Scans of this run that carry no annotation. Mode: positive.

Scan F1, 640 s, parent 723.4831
M/Z;I
686.4329;23.2
685.4346;100.0
685.3283;7.0
664.4692;7.5
663.4553;17.2
608.3922;14.2
607.3903;45.6
552.3333;26.0
551.3284;50.9
496.2723;13.9
495.2629;40.4
439.2076;5.2

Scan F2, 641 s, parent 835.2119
M/Z;I
780.5570;8.1
780.2028;8.4
779.2017;11.5
649.5255;7.3
445.1260;10.4
431.0902;10.2
429.0877;19.3
373.1023;8.3
371.1020;20.9
360.0216;10.4
359.0278;17.7
358.0736;7.2
357.0680;26.7
356.0694;45.4
355.0670;100.0
303.0193;7.9
302.0587;7.3
300.0648;18.5
299.0587;57.5
297.0834;15.8
286.0054;11.2
285.0106;18.0
281.0530;10.8
225.0429;31.1
224.0623;18.5
223.0651;28.9
184.0740;18.8
173.0802;21.3

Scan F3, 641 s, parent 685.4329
M/Z;I
685.4363;100.0
497.2686;0.8

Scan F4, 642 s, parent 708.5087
M/Z;I
665.4820;6.5
664.4565;14.0
663.4517;32.4
663.3737;6.0
609.3979;8.6
608.4072;16.1
607.3907;57.9
607.3304;8.3
553.3280;13.8
552.3278;31.1
551.3292;100.0
551.2405;6.8
496.2718;22.7
496.2206;5.4
495.2644;81.3
439.2054;25.1

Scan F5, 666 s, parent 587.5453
M/Z;I
587.5461;100.0
587.4340;6.0
587.3997;3.6

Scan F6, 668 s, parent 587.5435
M/Z;I
587.5471;100.0
123.0403;3.4

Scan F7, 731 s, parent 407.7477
M/Z;I
335.1658;31.6
334.1666;10.9
333.1488;14.8
225.0414;15.5
203.0214;10.6
201.0093;11.5
191.0007;18.2
189.0044;45.8
187.0033;10.6
185.0101;24.0
184.9856;10.9
184.0725;100.0
183.0304;10.9
181.0239;21.1
176.9877;10.7
174.9885;27.1
171.0308;11.6
170.9945;14.9
169.0141;12.8
167.0383;16.3
167.0001;11.1
163.0148;77.0
157.0132;14.6
142.9992;12.7
140.9840;14.6
130.9998;14.5
124.9983;39.5
86.0952;16.6

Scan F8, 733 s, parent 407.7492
M/Z;I
351.1618;11.7
336.1694;13.8
335.1663;79.0
334.1665;20.8
333.1503;36.8
331.1368;17.4
256.0033;13.2
239.0564;11.1
225.0441;12.6
211.0273;10.2
199.0263;14.1
191.0018;23.2
189.0051;34.9
185.0106;21.5
184.0724;100.0
183.0314;10.3
181.0261;20.8
174.9901;27.0
170.9965;14.7
167.0381;10.3
167.0097;12.2
163.0153;85.2
157.0150;10.9
142.9997;13.0
140.9862;12.4
130.9992;10.8
124.9993;50.4
86.0956;14.3

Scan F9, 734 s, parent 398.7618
M/Z;I
355.2123;8.8
339.2135;4.2
338.2076;16.5
337.2053;100.0
335.1917;6.1
331.2149;13.4
320.1994;7.4
319.1950;40.3
317.1794;4.3
313.2077;9.0
216.9793;4.2
198.9654;4.4
184.0728;16.2
181.0238;5.1
163.0159;20.3
133.9714;6.4
124.9993;15.8
86.0955;7.4

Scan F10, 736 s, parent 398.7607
M/Z;I
355.2209;4.7
339.2145;8.4
338.2107;21.0
337.2041;100.0
335.1895;4.6
331.2154;13.2
320.2025;5.0
319.1943;45.5
313.2036;11.3
295.1922;4.3
247.9310;7.0
184.0747;13.7
181.0272;4.3
163.0149;25.2
162.9501;4.5
133.9698;11.1
124.9995;10.2
115.9603;16.5

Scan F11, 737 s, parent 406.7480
M/Z;I
353.1761;14.7
351.1652;12.9
347.1859;8.3
339.2176;6.5
336.1672;19.4
335.1652;100.0
334.1667;11.5
333.1498;34.2
331.1335;24.3
330.1205;6.0
329.1196;10.8
327.1636;7.7
307.1331;6.3
281.0997;6.6
256.0093;6.6
255.0678;17.2
243.0731;6.1
227.0482;6.4
214.9383;6.2
189.0058;8.3
184.0733;48.8
181.0202;6.7
174.9930;8.2
163.0146;66.6
151.0209;7.2
137.0030;6.8
124.9984;36.8
86.0962;11.0

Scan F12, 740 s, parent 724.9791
M/Z;I
724.9826;4.2
713.9577;14.2
711.9539;20.4
704.9717;4.3
703.9582;39.5
702.9678;17.8
701.9634;100.0
685.9499;7.3
683.9510;19.3
681.9512;13.4
602.0259;12.0
582.0125;10.2

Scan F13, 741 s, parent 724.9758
M/Z;I
724.9799;4.9
713.9531;8.1
711.9589;21.5
703.9617;47.2
702.9626;11.6
701.9604;100.0
685.9448;6.9
684.9594;7.7
683.9504;23.0
681.9575;12.4
663.9484;4.9
602.0235;11.3
582.0189;12.1

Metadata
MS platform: maXis
Run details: run type: blank
Data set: S aureus infection biomarkers
Keywords: GNPS, Metabolomics, plasma, human
